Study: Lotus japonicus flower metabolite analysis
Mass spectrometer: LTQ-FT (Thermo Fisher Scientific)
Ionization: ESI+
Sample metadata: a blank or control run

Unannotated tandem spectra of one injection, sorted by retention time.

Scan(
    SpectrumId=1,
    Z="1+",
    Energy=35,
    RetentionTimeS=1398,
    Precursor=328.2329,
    peak_list=[(283.1650, 100), (284.1753, 13)]
)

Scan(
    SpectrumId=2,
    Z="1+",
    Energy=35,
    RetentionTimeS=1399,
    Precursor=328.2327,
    peak_list=[(283.1107, 100), (284.2037, 11)]
)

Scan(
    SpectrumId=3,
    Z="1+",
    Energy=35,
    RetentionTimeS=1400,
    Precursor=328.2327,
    peak_list=[(283.1175, 100), (284.1653, 13)]
)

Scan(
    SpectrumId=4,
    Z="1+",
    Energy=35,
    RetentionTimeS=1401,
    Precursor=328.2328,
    peak_list=[(283.1499, 100), (284.1716, 12)]
)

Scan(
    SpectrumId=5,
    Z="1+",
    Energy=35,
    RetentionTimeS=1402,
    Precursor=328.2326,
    peak_list=[(283.1201, 100), (284.1110, 11)]
)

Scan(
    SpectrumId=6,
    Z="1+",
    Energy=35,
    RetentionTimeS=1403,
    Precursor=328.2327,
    peak_list=[(283.1384, 100), (284.1816, 13)]
)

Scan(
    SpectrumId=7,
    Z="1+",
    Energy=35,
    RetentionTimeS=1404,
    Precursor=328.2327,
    peak_list=[(283.1426, 100), (284.1474, 10)]
)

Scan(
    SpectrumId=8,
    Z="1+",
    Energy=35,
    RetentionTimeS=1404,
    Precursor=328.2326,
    peak_list=[(283.1819, 100), (284.1852, 11)]
)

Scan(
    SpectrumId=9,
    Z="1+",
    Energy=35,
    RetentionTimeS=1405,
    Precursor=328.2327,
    peak_list=[(283.1612, 100), (284.1846, 12)]
)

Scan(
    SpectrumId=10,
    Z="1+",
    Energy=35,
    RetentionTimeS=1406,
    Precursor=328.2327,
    peak_list=[(283.1074, 100), (284.1370, 12)]
)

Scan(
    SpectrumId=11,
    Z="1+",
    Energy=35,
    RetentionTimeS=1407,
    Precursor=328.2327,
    peak_list=[(283.0825, 100), (284.0905, 13)]
)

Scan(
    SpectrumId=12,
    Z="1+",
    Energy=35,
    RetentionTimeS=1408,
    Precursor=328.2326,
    peak_list=[(283.1388, 100), (284.1041, 12)]
)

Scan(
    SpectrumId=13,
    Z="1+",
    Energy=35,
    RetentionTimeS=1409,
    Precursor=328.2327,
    peak_list=[(283.1680, 100), (284.1658, 11)]
)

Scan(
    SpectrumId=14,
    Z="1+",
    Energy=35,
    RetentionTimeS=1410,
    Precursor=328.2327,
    peak_list=[(283.1779, 100), (284.2574, 12)]
)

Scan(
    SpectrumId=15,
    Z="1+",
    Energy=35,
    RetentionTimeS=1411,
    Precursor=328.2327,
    peak_list=[(283.1324, 100), (284.2124, 13)]
)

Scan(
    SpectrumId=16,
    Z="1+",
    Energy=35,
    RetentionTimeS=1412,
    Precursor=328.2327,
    peak_list=[(283.1677, 100), (284.1453, 11)]
)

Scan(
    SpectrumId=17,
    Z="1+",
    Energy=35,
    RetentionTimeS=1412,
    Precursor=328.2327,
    peak_list=[(283.1675, 100), (284.1602, 9)]
)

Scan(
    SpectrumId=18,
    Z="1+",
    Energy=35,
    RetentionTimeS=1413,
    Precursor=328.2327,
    peak_list=[(283.1223, 100), (284.0776, 12)]
)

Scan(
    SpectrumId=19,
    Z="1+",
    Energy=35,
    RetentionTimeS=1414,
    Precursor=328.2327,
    peak_list=[(283.1332, 100), (284.2715, 11)]
)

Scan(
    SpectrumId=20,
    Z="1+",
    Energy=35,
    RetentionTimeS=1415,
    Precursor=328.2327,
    peak_list=[(283.1741, 100), (284.1629, 13)]
)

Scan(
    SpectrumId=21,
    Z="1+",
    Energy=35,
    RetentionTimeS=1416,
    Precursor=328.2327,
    peak_list=[(283.1617, 100), (284.2503, 11)]
)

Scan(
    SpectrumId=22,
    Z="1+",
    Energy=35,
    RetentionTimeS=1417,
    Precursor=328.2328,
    peak_list=[(283.1490, 100), (284.1511, 12)]
)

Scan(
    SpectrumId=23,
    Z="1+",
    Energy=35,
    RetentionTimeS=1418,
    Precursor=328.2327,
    peak_list=[(283.1189, 100), (284.1800, 11)]
)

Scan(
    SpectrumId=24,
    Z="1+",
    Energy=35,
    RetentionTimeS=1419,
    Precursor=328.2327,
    peak_list=[(283.1270, 100), (284.1507, 11)]
)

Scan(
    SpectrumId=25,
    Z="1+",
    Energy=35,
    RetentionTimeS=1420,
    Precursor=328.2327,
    peak_list=[(283.1694, 100), (284.2552, 12)]
)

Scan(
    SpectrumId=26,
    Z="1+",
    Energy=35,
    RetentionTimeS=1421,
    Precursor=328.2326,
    peak_list=[(283.1172, 100), (284.1797, 12)]
)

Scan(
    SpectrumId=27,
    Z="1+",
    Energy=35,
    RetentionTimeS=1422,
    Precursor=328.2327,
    peak_list=[(283.1125, 100), (284.1165, 13)]
)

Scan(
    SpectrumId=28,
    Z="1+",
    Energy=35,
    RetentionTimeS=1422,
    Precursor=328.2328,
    peak_list=[(283.1634, 100), (284.2693, 11)]
)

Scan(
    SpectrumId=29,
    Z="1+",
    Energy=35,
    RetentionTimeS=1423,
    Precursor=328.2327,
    peak_list=[(283.1326, 100), (284.1124, 13)]
)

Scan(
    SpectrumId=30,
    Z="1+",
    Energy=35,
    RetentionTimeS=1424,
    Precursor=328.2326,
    peak_list=[(283.1763, 100), (284.1709, 12)]
)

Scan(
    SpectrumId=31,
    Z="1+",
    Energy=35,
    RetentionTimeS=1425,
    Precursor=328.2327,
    peak_list=[(283.1326, 100), (284.2435, 12)]
)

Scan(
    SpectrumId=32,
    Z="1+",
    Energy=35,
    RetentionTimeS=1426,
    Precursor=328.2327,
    peak_list=[(283.1611, 100), (284.2703, 11)]
)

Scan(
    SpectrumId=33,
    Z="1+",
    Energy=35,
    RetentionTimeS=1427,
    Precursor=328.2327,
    peak_list=[(283.1184, 100), (284.1182, 12)]
)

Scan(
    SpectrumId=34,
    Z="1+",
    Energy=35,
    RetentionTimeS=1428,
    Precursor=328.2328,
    peak_list=[(283.1390, 100), (284.0950, 12)]
)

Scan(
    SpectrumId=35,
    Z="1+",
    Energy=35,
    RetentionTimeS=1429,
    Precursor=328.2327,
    peak_list=[(283.1176, 100), (284.2014, 13)]
)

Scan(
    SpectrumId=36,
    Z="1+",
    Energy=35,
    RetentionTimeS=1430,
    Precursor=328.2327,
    peak_list=[(283.1497, 100), (284.1532, 9)]
)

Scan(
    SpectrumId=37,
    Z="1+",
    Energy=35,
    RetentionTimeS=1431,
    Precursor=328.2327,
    peak_list=[(283.1491, 100), (284.2774, 12)]
)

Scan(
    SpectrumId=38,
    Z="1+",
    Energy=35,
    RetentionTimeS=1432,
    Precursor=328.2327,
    peak_list=[(283.1826, 100), (284.1783, 13)]
)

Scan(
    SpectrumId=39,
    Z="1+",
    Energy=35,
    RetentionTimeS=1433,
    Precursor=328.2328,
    peak_list=[(283.1187, 100), (284.1198, 11)]
)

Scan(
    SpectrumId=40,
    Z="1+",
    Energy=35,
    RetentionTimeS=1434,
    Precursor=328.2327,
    peak_list=[(283.1783, 100), (284.2862, 11)]
)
